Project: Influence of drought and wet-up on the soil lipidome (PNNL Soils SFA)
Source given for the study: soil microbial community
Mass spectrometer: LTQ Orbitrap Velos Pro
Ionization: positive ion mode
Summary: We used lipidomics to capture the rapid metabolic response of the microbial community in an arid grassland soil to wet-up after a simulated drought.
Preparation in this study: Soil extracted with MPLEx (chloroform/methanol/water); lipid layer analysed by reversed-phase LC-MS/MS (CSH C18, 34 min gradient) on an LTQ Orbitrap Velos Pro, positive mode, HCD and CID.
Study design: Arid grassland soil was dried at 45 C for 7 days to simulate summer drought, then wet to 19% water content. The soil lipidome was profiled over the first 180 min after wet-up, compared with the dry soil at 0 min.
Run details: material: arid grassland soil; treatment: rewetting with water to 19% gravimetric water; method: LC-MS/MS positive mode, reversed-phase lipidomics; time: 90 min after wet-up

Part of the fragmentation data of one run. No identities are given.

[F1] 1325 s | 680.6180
95.0849 9, 97.1008 6, 121.1010 7, 131.0857 6, 135.1168 6, 243.2102 16, 260.2364 55, 261.2207 53, 278.2470 82, 279.2306 9, 296.2574 41, 314.2676 12, 384.3828 17, 468.4023 13, 626.5876 13, 644.5948 19, 662.6070 100, 680.6097 51

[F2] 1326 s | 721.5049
184.0517 3, 380.3276 24, 439.4615 6, 565.6345 5, 566.7148 8, 579.5618 34, 580.5735 100, 619.4180 4, 653.4354 8, 662.7152 3, 663.6655 4, 665.4550 5, 685.6354 6, 702.6680 39, 703.6771 55

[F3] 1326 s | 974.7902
111.0438 1, 115.0751 1, 143.0702 6, 144.0736 1, 974.7888 100

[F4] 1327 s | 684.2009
147.0654 12, 149.0447 16, 207.0320 13, 221.0841 40, 223.0633 5, 225.0426 14, 239.0945 6, 266.9987 12, 281.0506 17, 285.0091 9, 299.0610 7, 341.0173 100, 355.0694 54, 359.0277 40, 400.9844 13, 429.0880 30, 475.0027 5

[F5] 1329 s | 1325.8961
562.4353 7, 590.9522 9, 693.5231 8, 860.5684 10, 899.5771 14, 913.6141 10, 1006.8712 16, 1043.9034 9, 1083.7491 9, 1111.9575 10, 1120.2168 8, 1130.8060 11, 1256.2551 18, 1270.2083 9, 1290.6798 13, 1307.0498 17, 1308.0973 100, 1308.8425 15

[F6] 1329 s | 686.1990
147.0654 20, 149.0447 27, 207.0318 17, 221.0841 58, 223.0795 17, 225.0427 21, 281.0507 19, 341.0175 85, 342.0174 43, 343.0151 100, 355.0698 46, 356.0701 25, 357.0672 56, 359.0281 37, 360.0280 17, 361.0257 35, 429.0877 19, 431.0863 41

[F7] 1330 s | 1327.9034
528.3521 10, 595.6649 12, 659.3558 11, 728.5940 10, 735.3790 13, 899.6664 28, 1017.0620 9, 1097.9176 16, 1127.0861 12, 1214.8293 11, 1259.7670 10, 1274.3191 12, 1291.0703 22, 1296.1948 28, 1309.1497 35, 1310.0864 82, 1311.0256 15, 1327.9004 100

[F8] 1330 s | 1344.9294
753.4669 22, 756.7583 19, 830.8820 14, 847.9464 17, 896.6052 16, 915.7386 30, 916.8724 35, 988.8777 18, 1018.0488 20, 1028.9603 18, 1056.8580 18, 1061.8544 13, 1066.4156 20, 1111.8219 16, 1221.7587 19, 1298.6926 14, 1327.0786 100, 1328.2117 25

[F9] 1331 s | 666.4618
278.2468 4, 283.2627 4, 296.2577 3, 309.2783 3, 498.2751 3, 552.3308 8, 553.3339 36, 554.3365 56, 609.3958 29, 610.3988 100, 648.5903 8, 666.4612 55

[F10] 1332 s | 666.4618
553.3729 5, 554.3542 7, 608.6288 5, 609.4835 38, 610.4048 100, 648.5984 30

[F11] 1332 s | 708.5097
104.1066 65, 105.1098 12, 125.0000 3, 129.1017 4, 184.0730 100, 185.0770 14, 370.2574 10, 411.3598 3, 551.3061 3, 690.5970 3

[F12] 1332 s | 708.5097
663.4608 100, 664.0776 3, 672.6661 5, 689.6918 14, 690.6690 54
